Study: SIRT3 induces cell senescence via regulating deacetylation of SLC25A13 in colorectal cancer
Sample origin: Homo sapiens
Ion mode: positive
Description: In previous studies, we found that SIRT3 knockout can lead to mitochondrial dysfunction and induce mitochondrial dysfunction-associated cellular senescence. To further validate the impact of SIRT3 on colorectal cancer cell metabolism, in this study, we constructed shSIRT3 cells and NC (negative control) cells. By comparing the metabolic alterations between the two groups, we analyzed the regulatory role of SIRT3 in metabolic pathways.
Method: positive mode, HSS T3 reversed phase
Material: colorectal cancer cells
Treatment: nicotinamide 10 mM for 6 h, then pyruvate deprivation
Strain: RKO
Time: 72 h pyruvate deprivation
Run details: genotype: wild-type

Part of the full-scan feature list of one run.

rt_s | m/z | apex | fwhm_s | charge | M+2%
833 | 108.0681 | 3.1e5 | 13 | - | -
834 | 102.0549 | 2.2e6 | 23 | - | -
835 | 112.5194 | 5.5e5 | 7 | - | -
836 | 633.9493 | 1.7e6 | 10 | 1 | -
836 | 328.9135 | 4.4e5 | 13 | - | -
836 | 674.9756 | 3.4e5 | 9 | - | -
837 | 405.0072 | 1.3e6 | 15 | 1 | -
837 | 598.0648 | 4.5e5 | 15 | - | -
837 | 364.9509 | 3.7e5 | 8 | - | -
839 | 115.9638 | 1.5e6 | 10 | - | -
839 | 120.0252 | 9.7e5 | 10 | - | -
839 | 214.0388 | 5.4e5 | 36 | - | -
840 | 111.9842 | 9.7e5 | 51 | - | -
841 | 110.0167 | 3.1e5 | 7 | - | -
842 | 169.9968 | 9.2e5 | 46 | - | -
843 | 197.9916 | 8.5e5 | 46 | - | -
845 | 112.5195 | 3.2e5 | 12 | - | -
846 | 115.0169 | 4.6e5 | 31 | - | -
846 | 294.8613 | 3.6e5 | 40 | - | -
849 | 172.9956 | 5.6e5 | 50 | - | -
850 | 276.8952 | 6.6e5 | 37 | - | -
851 | 115.9638 | 1.6e6 | 44 | - | -
861 | 111.5215 | 4.1e5 | 4 | - | -
879 | 99.0137 | 3.6e5 | 7 | - | -
